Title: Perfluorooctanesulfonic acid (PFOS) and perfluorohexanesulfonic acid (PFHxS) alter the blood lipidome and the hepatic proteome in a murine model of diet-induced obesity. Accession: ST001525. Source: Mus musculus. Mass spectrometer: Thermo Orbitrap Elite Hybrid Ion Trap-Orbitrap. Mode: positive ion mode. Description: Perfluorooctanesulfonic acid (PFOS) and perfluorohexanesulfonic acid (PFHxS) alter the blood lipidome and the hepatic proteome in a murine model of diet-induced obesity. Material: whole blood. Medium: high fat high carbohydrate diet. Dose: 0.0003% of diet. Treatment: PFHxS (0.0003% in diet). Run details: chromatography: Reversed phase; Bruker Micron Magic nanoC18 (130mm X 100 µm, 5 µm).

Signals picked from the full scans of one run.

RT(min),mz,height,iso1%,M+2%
33.83,385.005,1.2e3,-,-
33.83,373.198,1.1e3,-,-
33.85,713.430,1.2e3,-,-
33.85,398.042,1.0e3,-,-
33.85,401.230,9.6e2,-,-
33.89,369.188,2.3e3,-,-
33.89,409.220,2.3e3,-,-
33.89,353.146,1.7e3,-,-
33.89,748.452,1.6e3,-,-
33.89,567.047,1.4e3,-,-
33.89,395.080,1.3e3,-,-
33.89,416.069,1.1e3,-,-
33.89,382.265,1.0e3,-,-
33.94,425.215,3.5e3,-,-
33.94,501.110,2.2e3,-,-
33.94,421.220,2.0e3,-,-
33.94,383.156,1.9e3,-,-
33.94,375.178,1.9e3,-,-
33.94,415.232,1.8e3,-,-
33.94,397.221,1.6e3,-,-
33.94,393.188,1.6e3,-,-
33.94,383.168,1.5e3,-,-
33.94,536.201,1.4e3,-,-
33.94,471.220,1.4e3,-,-
33.94,618.154,1.3e3,-,-
33.94,385.220,1.3e3,-,-
33.94,350.202,8.9e2,-,-
33.97,429.261,5.6e3,-,-
33.97,351.215,4.6e3,-,-
33.97,353.248,3.2e3,-,-
33.97,457.128,2.4e3,-,-
33.97,379.209,2.0e3,-,-
33.97,383.309,9.5e2,-,-
33.97,433.220,9.5e2,-,-
34.01,353.173,1.6e4,17,-
34.01,389.251,1.0e4,15,-
34.01,352.267,2.3e3,-,-
34.01,377.193,1.9e3,-,-
34.01,385.235,1.4e3,-,-
34.01,780.457,9.9e2,-,-
34.01,397.096,9.9e2,-,-
34.04,367.136,9.8e3,-,-
34.04,557.220,4.2e3,-,-
34.04,367.209,2.4e3,-,-
34.04,379.263,2.3e3,-,-
34.04,361.198,2.1e3,-,-
34.04,531.117,1.4e3,-,-
34.04,636.901,1.3e3,-,-
34.08,374.113,1.6e4,19,-
34.08,399.021,7.6e3,-,-
34.08,353.231,3.8e3,-,-
34.08,623.154,2.1e3,-,-
34.08,401.159,1.8e3,-,-
34.08,395.204,1.7e3,-,-
34.08,407.241,1.4e3,-,-
34.08,391.173,1.1e3,-,-
34.08,389.194,1.0e3,-,-
34.08,855.205,8.8e2,-,-
34.13,375.155,2.0e4,-,-
34.13,441.152,1.4e4,19,-
34.13,362.024,2.6e3,-,-
34.13,358.248,1.5e3,-,-
34.13,406.139,1.3e3,-,-
34.13,396.068,1.1e3,-,-
34.13,719.966,9.9e2,-,-
34.18,480.157,5.9e3,-,-
34.18,353.100,5.4e3,-,-
34.18,615.178,4.2e3,-,-
34.18,433.277,2.8e3,-,-
34.18,401.058,2.3e3,-,-
34.18,427.194,1.9e3,-,-
34.18,405.225,1.7e3,-,-
34.18,420.992,1.4e3,-,-
34.18,517.049,1.3e3,-,-
34.18,389.171,1.2e3,-,-
34.18,461.211,1.2e3,-,-
34.18,538.217,9.4e2,-,-
34.23,393.014,2.4e4,10,7
34.23,389.112,1.6e4,17,17
34.23,375.097,8.8e3,-,-
34.23,501.077,8.1e3,30,-
34.23,473.039,4.8e3,32,-
34.23,371.316,4.6e3,-,-
34.23,353.041,4.6e3,-,-
34.23,429.245,3.3e3,-,-
34.23,395.258,3.1e3,-,-
34.23,427.059,2.6e3,-,-
34.23,359.159,2.3e3,-,-
34.23,369.012,1.9e3,-,-
34.23,361.234,1.8e3,-,-
34.23,395.105,1.8e3,-,-
34.23,367.074,1.7e3,-,-
34.23,423.135,1.6e3,-,-
34.23,396.976,1.3e3,-,-
34.23,475.055,1.2e3,-,-
34.23,649.240,1.1e3,-,-
34.23,654.337,8.8e2,-,-
34.25,437.193,1.5e4,25,-
34.25,371.240,5.1e3,-,-
34.25,397.079,3.2e3,-,-
